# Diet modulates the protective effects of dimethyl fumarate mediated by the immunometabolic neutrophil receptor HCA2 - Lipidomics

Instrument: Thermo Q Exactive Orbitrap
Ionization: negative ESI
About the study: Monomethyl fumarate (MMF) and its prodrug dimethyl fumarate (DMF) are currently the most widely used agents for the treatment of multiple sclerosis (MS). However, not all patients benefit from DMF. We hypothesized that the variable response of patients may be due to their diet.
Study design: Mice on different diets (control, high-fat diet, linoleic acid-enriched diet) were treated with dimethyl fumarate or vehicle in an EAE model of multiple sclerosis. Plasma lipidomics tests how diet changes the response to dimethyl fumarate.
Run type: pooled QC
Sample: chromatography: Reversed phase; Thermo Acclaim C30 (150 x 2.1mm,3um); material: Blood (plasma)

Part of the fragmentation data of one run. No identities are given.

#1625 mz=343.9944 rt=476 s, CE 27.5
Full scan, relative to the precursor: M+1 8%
[
343.995[100.0]
91.976[93.8]
300.007[81.5]
284.193[51.6]
102.978[44.5]
]

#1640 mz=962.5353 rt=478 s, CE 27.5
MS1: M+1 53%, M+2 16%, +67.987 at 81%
[
112.987[100.0]
91.974[6.6]
260.091[3.0]
180.976[2.9]
120.052[2.7]
109.129[2.4]
]

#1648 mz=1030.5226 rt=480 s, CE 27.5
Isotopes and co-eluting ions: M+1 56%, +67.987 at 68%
[
112.987[100.0]
91.977[12.3]
180.974[9.3]
749.560[4.8]
893.502[4.3]
389.349[4.1]
422.461[4.0]
107.051[3.8]
721.778[3.7]
208.766[3.7]
]

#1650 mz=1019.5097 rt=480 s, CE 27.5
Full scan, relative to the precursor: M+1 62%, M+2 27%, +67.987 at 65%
[
883.536[100.0]
91.973[77.1]
281.248[50.5]
303.234[38.2]
91.979[27.5]
579.299[24.1]
314.819[18.8]
152.998[18.5]
210.166[16.4]
96.946[15.0]
]

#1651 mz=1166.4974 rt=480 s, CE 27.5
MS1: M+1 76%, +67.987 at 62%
[
112.987[100.0]
91.974[60.1]
180.974[24.3]
248.961[21.6]
724.083[12.5]
1078.587[11.7]
148.984[9.8]
]

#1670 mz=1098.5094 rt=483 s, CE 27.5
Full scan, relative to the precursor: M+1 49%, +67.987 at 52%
[
112.987[100.0]
91.974[27.6]
180.975[18.5]
248.961[8.6]
325.696[6.5]
695.949[6.1]
312.935[5.6]
293.779[5.4]
]

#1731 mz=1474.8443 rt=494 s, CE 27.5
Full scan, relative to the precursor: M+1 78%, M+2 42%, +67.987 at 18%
[
306.084[100.0]
1474.848[54.9]
1248.408[29.3]
560.806[23.6]
1047.131[23.4]
447.333[20.1]
344.905[19.9]
]

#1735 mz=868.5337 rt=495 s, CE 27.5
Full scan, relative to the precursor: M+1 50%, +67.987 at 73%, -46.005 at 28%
[
112.987[100.0]
91.973[29.9]
91.979[23.0]
825.724[11.5]
815.217[11.0]
527.834[10.7]
241.274[9.5]
102.981[9.2]
94.029[8.3]
60.890[8.2]
]

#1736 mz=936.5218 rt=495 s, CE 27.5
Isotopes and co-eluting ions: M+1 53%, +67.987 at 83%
[
112.987[100.0]
91.975[48.8]
321.742[11.7]
909.337[11.6]
66.072[8.7]
]

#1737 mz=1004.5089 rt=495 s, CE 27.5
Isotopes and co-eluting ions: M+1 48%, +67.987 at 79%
[
112.987[100.0]
91.978[46.1]
91.971[22.5]
916.227[15.5]
323.018[14.4]
492.086[14.2]
953.044[14.0]
180.013[13.9]
452.146[13.9]
]

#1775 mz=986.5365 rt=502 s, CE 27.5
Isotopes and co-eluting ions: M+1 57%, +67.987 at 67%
[
112.987[100.0]
91.977[12.2]
91.971[6.1]
183.008[3.5]
446.138[3.2]
180.974[3.1]
731.604[3.0]
313.666[2.8]
]

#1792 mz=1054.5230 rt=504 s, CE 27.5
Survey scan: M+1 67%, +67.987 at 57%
[
112.987[100.0]
91.979[14.5]
91.972[11.8]
180.974[7.1]
728.421[5.9]
896.173[5.0]
296.305[4.9]
97.973[4.5]
227.019[4.5]
187.929[4.2]
]

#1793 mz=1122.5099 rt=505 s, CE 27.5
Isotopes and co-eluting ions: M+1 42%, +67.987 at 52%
[
112.987[100.0]
91.977[66.7]
980.118[14.4]
667.819[14.1]
488.545[14.1]
180.974[14.0]
164.035[12.2]
173.122[11.7]
202.046[10.7]
]

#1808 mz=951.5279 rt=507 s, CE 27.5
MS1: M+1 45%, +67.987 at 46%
[
112.987[100.0]
91.977[15.2]
688.897[12.4]
91.972[12.0]
482.106[11.5]
141.814[11.4]
]

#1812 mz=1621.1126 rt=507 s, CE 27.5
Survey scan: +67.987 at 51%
[
687.546[100.0]
112.987[66.9]
1346.667[15.8]
244.961[10.6]
288.810[9.4]
262.004[9.2]
193.696[7.3]
148.598[7.0]
119.713[5.9]
]

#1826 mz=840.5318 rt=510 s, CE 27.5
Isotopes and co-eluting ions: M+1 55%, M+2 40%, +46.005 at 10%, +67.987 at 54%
[
327.234[100.0]
255.233[86.1]
91.975[74.9]
283.243[33.9]
480.311[25.6]
103.039[17.9]
408.132[17.5]
637.943[17.3]
414.918[17.0]
]

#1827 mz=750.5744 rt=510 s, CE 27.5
[
255.233[100.0]
227.202[85.0]
690.558[44.2]
168.044[17.3]
169.048[5.7]
688.554[4.9]
227.225[4.7]
689.554[3.9]
224.070[3.9]
452.280[3.7]
]

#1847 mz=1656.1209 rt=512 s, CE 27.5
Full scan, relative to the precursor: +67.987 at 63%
[
327.233[100.0]
255.234[56.8]
790.540[50.0]
283.243[31.2]
480.311[13.3]
1138.492[13.0]
828.125[11.5]
283.326[9.3]
350.035[9.0]
303.975[8.7]
]

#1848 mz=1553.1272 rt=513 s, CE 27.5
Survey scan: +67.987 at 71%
[
687.546[100.0]
688.549[59.6]
168.044[17.0]
791.545[10.0]
327.233[9.9]
1498.548[5.5]
493.712[5.3]
551.636[5.2]
944.036[4.9]
399.551[4.6]
]

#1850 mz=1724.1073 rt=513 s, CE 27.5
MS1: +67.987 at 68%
[
1455.791[100.0]
846.750[94.0]
853.718[92.3]
556.958[89.6]
548.626[82.7]
1072.928[81.4]
732.108[80.8]
539.276[80.4]
296.241[73.4]
290.278[72.2]
]

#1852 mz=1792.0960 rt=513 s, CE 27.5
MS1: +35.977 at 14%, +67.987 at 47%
[
1718.087[100.0]
1409.722[92.7]
1209.678[90.3]
767.373[90.0]
1104.506[89.8]
329.641[78.8]
219.461[62.0]
144.233[50.5]
138.587[45.5]
]

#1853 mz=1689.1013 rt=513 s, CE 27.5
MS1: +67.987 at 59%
[
687.546[100.0]
947.523[56.0]
799.123[53.4]
984.619[53.0]
848.002[52.7]
602.286[48.0]
875.669[47.2]
616.352[45.7]
675.612[45.2]
473.664[43.3]
]

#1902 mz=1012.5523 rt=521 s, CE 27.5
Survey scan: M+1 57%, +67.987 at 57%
[
112.987[100.0]
91.973[48.1]
203.870[10.7]
494.333[9.0]
]

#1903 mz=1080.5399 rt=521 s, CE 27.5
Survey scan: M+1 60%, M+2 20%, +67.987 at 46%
[
112.987[100.0]
91.974[43.4]
712.686[14.5]
779.362[13.2]
183.032[12.3]
199.019[11.4]
651.432[11.3]
256.206[10.3]
127.087[9.3]
]

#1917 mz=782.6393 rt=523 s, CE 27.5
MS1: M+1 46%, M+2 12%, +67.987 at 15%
[
722.617[100.0]
168.044[44.1]
78.959[12.2]
91.976[2.6]
]

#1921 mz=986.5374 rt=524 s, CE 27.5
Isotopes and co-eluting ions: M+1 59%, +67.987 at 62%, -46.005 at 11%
[
112.987[100.0]
91.974[27.1]
575.261[6.8]
247.761[6.5]
123.992[6.2]
443.286[5.1]
99.879[5.0]
]

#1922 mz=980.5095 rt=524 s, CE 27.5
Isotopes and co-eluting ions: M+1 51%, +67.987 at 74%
[
112.987[100.0]
91.977[31.0]
370.322[10.1]
920.902[8.9]
801.224[8.5]
461.017[7.8]
271.243[7.4]
108.107[7.2]
216.985[7.2]
83.119[6.4]
]

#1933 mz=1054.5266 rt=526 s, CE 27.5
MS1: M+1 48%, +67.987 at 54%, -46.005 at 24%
[
112.987[100.0]
91.974[75.7]
255.861[18.8]
483.282[18.4]
180.975[18.1]
164.865[15.3]
77.005[14.6]
224.856[14.3]
177.927[14.0]
135.986[12.9]
]

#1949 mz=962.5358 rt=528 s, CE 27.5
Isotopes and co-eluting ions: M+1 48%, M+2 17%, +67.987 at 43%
[
112.987[100.0]
91.973[18.2]
91.980[5.7]
605.689[3.2]
216.866[2.8]
180.974[2.7]
535.976[2.7]
157.829[2.6]
223.881[2.5]
89.101[2.5]
]

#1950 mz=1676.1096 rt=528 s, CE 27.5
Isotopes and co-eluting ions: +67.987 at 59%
[
303.234[100.0]
1602.308[34.2]
255.235[31.4]
766.549[28.7]
721.370[25.9]
329.806[21.1]
151.967[18.3]
151.898[17.4]
177.338[17.0]
190.019[16.1]
]

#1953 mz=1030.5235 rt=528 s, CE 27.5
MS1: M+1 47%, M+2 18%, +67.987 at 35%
[
112.987[100.0]
91.979[21.4]
91.972[19.2]
180.974[11.6]
642.798[10.5]
77.021[9.2]
556.997[9.2]
640.643[8.4]
451.470[7.8]
276.880[7.6]
]

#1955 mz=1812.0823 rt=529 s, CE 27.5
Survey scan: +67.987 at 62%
[
681.518[100.0]
791.016[89.6]
276.291[77.4]
304.277[71.2]
124.408[49.6]
126.389[48.7]
]

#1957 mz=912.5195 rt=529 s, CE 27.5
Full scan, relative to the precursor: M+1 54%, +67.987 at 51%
[
112.987[100.0]
91.978[78.4]
91.972[75.8]
879.062[38.1]
158.193[37.5]
446.823[37.1]
623.239[33.8]
248.054[32.3]
100.953[30.1]
]

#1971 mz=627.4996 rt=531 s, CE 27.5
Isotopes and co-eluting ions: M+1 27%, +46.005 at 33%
[
627.500[100.0]
91.977[28.1]
106.654[10.8]
73.914[8.7]
66.602[8.3]
80.803[7.9]
56.243[7.0]
59.172[6.7]
]

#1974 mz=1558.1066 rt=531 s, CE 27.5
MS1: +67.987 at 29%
[
303.233[100.0]
253.218[81.3]
255.234[55.7]
766.539[31.2]
304.236[28.9]
480.310[19.5]
717.535[19.4]
769.504[16.0]
716.523[15.2]
281.249[15.1]
]

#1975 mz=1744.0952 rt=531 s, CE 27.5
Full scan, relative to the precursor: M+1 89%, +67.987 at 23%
[
704.308[100.0]
1068.600[95.2]
855.643[79.6]
304.645[73.8]
303.232[67.6]
]

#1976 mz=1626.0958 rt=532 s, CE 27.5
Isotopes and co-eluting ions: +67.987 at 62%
[
112.987[100.0]
1384.117[88.6]
414.652[74.5]
302.045[60.4]
345.306[59.9]
270.587[54.4]
170.874[52.2]
149.028[42.9]
125.324[39.1]
]

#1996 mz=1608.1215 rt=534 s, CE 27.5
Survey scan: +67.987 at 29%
[
303.233[100.0]
255.233[41.6]
766.540[26.0]
304.237[21.9]
767.544[16.4]
480.310[10.6]
256.237[8.0]
259.243[7.1]
168.044[2.7]
224.070[2.6]
]

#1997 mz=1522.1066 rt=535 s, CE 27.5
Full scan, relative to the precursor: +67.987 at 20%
[
288.293[100.0]
241.218[51.0]
740.545[46.7]
530.282[8.8]
469.256[8.5]
152.997[8.4]
302.793[8.3]
163.347[7.8]
455.583[7.8]
254.002[7.8]
]

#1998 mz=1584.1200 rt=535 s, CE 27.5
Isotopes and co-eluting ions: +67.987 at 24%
[
303.233[100.0]
281.250[77.4]
253.217[62.3]
255.233[48.7]
742.538[31.7]
766.539[26.2]
1107.236[22.9]
1294.781[22.0]
810.271[19.9]
173.816[15.9]
]

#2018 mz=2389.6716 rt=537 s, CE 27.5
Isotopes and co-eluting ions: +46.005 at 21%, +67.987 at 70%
[
303.234[100.0]
255.233[47.2]
766.540[45.0]
480.311[20.4]
1896.943[14.4]
1387.509[11.8]
667.686[10.2]
1001.145[10.2]
752.088[9.5]
770.654[9.1]
]

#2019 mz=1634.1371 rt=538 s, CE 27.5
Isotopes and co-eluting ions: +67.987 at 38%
[
303.233[100.0]
304.237[26.7]
281.249[21.0]
255.234[20.3]
766.539[13.1]
792.554[10.4]
793.560[9.3]
506.326[7.6]
259.244[7.5]
767.540[6.9]
]

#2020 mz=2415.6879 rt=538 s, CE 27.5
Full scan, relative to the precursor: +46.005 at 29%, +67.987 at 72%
[
303.233[100.0]
255.234[35.7]
766.540[23.5]
879.826[9.9]
767.532[9.9]
281.249[9.2]
1029.762[9.1]
1576.755[9.1]
792.563[8.9]
1225.031[8.3]
]

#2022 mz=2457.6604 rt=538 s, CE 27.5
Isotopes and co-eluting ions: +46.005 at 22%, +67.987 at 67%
[
303.234[100.0]
1499.777[63.2]
1338.485[55.9]
1276.452[50.5]
850.021[46.6]
282.273[41.4]
263.801[39.0]
322.880[38.2]
255.235[38.0]
374.825[37.9]
]

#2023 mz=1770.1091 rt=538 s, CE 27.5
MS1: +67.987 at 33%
[
712.664[100.0]
1200.635[94.8]
1256.279[91.1]
429.067[71.1]
146.032[55.3]
163.020[54.3]
]

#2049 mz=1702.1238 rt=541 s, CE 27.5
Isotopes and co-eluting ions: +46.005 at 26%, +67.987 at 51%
[
1100.987[100.0]
962.469[86.2]
361.271[80.8]
407.242[80.6]
497.779[74.5]
403.519[71.8]
269.653[65.6]
197.160[59.9]
156.148[58.0]
130.754[45.3]
]

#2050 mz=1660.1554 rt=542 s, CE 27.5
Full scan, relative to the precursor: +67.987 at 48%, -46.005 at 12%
[
303.233[100.0]
281.249[53.4]
793.560[20.3]
680.334[18.5]
334.166[18.1]
506.323[17.5]
301.796[14.5]
263.372[14.3]
157.710[14.0]
171.244[11.6]
]

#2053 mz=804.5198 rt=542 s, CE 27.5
[
280.237[100.0]
279.233[98.6]
281.240[39.2]
255.234[34.4]
256.237[33.1]
744.547[12.7]
257.240[10.5]
168.044[5.6]
327.233[5.1]
482.316[3.9]
]

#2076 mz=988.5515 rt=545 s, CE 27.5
[
91.976[100.0]
147.123[24.1]
112.987[23.3]
110.979[18.8]
]

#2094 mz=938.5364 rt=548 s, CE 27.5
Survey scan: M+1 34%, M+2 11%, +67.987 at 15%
[
112.987[100.0]
91.978[44.7]
91.972[23.2]
526.044[9.0]
823.056[8.5]
191.139[8.2]
591.837[8.1]
335.398[7.7]
112.052[7.0]
]

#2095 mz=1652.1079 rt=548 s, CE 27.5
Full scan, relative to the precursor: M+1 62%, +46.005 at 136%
[
1040.547[100.0]
540.992[96.1]
622.209[95.6]
747.936[91.5]
436.539[83.3]
425.475[78.0]
269.889[70.9]
266.527[69.9]
187.339[64.3]
119.052[59.4]
]

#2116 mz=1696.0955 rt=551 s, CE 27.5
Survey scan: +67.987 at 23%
[
1411.004[100.0]
1555.532[89.4]
1502.353[80.5]
1082.961[79.0]
668.512[71.3]
491.578[69.1]
411.415[67.9]
491.364[61.6]
180.976[57.1]
203.297[55.1]
]

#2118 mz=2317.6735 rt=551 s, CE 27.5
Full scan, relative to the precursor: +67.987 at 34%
[
279.233[100.0]
742.541[49.1]
255.234[32.3]
743.543[7.5]
280.237[7.5]
480.307[5.9]
256.237[2.2]
]

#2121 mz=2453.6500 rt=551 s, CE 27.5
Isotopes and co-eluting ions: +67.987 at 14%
[
1696.534[100.0]
1132.241[79.8]
1032.157[77.0]
279.232[68.4]
323.901[65.2]
389.175[60.8]
301.310[57.3]
264.671[49.0]
]

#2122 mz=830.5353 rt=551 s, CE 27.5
[
279.233[100.0]
280.237[96.3]
281.246[54.5]
282.252[35.3]
283.256[15.5]
770.562[10.9]
327.234[7.2]
91.978[6.1]
168.044[5.4]
91.972[4.4]
]

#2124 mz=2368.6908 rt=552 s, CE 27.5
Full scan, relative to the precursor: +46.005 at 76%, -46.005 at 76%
[
279.234[100.0]
742.541[37.8]
303.234[36.2]
255.234[28.7]
1169.419[22.2]
408.610[19.1]
627.695[18.7]
422.485[17.3]
353.586[16.8]
293.503[15.2]
]

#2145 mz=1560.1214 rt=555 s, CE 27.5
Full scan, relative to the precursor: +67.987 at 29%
[
279.233[100.0]
742.541[33.9]
255.233[30.9]
480.309[6.6]
224.070[2.0]
]

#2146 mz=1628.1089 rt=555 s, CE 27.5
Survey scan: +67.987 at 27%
[
112.987[100.0]
279.235[42.3]
742.541[24.3]
255.234[20.6]
1358.606[18.2]
280.236[14.8]
341.270[13.2]
180.662[10.5]
215.678[9.6]
206.910[9.1]
]

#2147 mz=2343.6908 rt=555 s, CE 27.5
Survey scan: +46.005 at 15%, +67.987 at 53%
[
279.233[100.0]
742.538[27.5]
255.234[19.3]
768.558[13.1]
280.236[9.8]
281.250[9.4]
743.539[5.2]
480.311[5.1]
769.569[4.7]
279.202[4.6]
]

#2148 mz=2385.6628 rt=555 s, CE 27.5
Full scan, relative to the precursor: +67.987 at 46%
[
279.233[100.0]
742.546[54.8]
1477.494[41.2]
1405.667[40.9]
1226.658[34.3]
261.441[23.9]
357.776[23.7]
]
